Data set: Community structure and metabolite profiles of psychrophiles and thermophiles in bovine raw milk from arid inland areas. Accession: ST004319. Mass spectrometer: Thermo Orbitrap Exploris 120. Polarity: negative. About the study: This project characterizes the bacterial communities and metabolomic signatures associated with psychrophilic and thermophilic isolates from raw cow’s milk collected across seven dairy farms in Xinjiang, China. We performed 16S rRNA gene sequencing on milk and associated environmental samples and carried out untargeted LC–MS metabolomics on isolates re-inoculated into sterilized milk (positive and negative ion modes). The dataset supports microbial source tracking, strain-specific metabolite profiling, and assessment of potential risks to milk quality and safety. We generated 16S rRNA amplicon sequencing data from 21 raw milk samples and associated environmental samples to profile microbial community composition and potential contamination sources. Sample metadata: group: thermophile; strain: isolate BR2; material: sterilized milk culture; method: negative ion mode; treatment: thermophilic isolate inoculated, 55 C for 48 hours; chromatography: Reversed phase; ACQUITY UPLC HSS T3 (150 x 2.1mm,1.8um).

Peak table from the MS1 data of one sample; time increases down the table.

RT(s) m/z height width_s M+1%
238 194.897 1.8e4 6 -
239 341.198 8.6e4 9 20
239 455.150 3.3e4 3 35
239 653.176 1.5e4 2 -
239 243.161 4.9e4 5 -
239 541.268 3.9e4 2 39
239 623.164 1.3e4 3 -
240 457.166 1.5e4 3 -
240 352.992 1.3e4 2 -
240 357.241 1.2e5 3 17
240 111.020 5.7e4 8 -
240 297.112 2.8e4 3 -
240 301.203 2.3e4 4 -
241 361.061 3.1e4 2 -
241 273.172 1.9e4 6 -
241 504.047 1.4e4 2 -
241 422.087 1.3e5 2 19
241 449.106 4.6e4 2 -
241 486.036 3.6e4 2 26
241 356.100 2.4e4 3 -
241 855.223 2.3e4 3 50
241 394.869 1.4e4 24 -
241 315.182 1.4e4 4 -
242 143.916 1.8e5 69 2
242 345.229 2.0e4 3 -
242 313.203 2.0e4 3 -
242 601.180 2.0e4 3 33
242 195.914 1.5e4 6 -
242 194.925 1.3e4 12 -
243 129.056 9.6e4 6 -
243 383.031 2.5e4 2 -
243 141.922 1.4e4 11 -
244 259.956 1.8e5 2 5
244 227.130 3.2e4 7 -
244 151.041 3.0e4 4 -
244 194.925 1.3e4 14 -
245 123.902 7.1e4 15 -
245 341.074 2.2e4 2 -
245 241.145 2.0e4 10 -
245 371.082 1.6e4 2 -
245 449.149 1.3e4 3 -
245 637.180 2.0e4 3 29
246 417.214 3.8e4 3 27
246 197.021 2.9e4 9 -
246 319.058 1.9e4 3 -
246 135.046 5.9e4 2 10
246 194.917 2.4e4 4 -
246 257.140 1.9e4 3 -
247 213.150 2.1e4 3 -
247 253.145 2.0e4 4 -
247 409.025 4.6e4 2 19
247 565.195 3.3e4 3 38
247 401.089 2.2e4 2 -
248 130.088 6.9e4 6 -
248 519.189 5.5e4 2 25
248 395.072 1.6e4 2 -
248 215.129 1.4e4 10 -
248 563.273 6.0e4 2 33
248 271.121 4.9e4 3 -
249 447.189 4.6e4 2 21
249 196.026 4.3e4 4 -
249 322.888 2.2e4 104 -
249 194.917 2.3e4 5 -
249 241.055 1.7e4 2 -
249 116.934 1.4e4 5 -
249 100.934 9.6e4 19 -
250 415.199 1.1e5 3 25
250 195.914 1.3e4 9 -
250 448.111 2.8e4 3 26
250 194.897 1.5e4 5 -
250 201.150 1.3e4 4 -
250 204.947 2.8e4 4 -
250 414.215 1.5e4 2 -
251 315.219 2.8e4 3 21
251 563.179 2.6e4 2 -
251 281.107 1.7e4 2 -
251 129.056 1.0e5 9 -
251 123.902 8.5e4 10 -
251 255.161 1.4e4 8 -
251 187.134 1.3e4 4 -
251 269.140 1.3e4 3 -
251 117.929 1.8e5 35 -
251 244.986 1.6e5 6 -
251 100.934 1.0e5 4 -
251 194.918 2.4e4 6 -
251 206.944 2.3e4 4 -
251 102.934 1.9e4 13 -
251 191.036 1.7e4 3 -
252 130.088 7.2e4 1 -
252 111.020 5.7e4 10 -
252 180.990 5.6e4 6 -
252 174.057 1.6e4 2 -
252 457.177 2.8e4 2 -
252 525.151 2.5e4 2 -
252 509.175 2.2e4 2 35
252 524.143 1.6e4 2 -
252 395.207 1.6e4 3 -
252 164.072 1.6e4 20 -
253 325.203 1.2e5 5 22
253 427.144 1.2e5 2 28
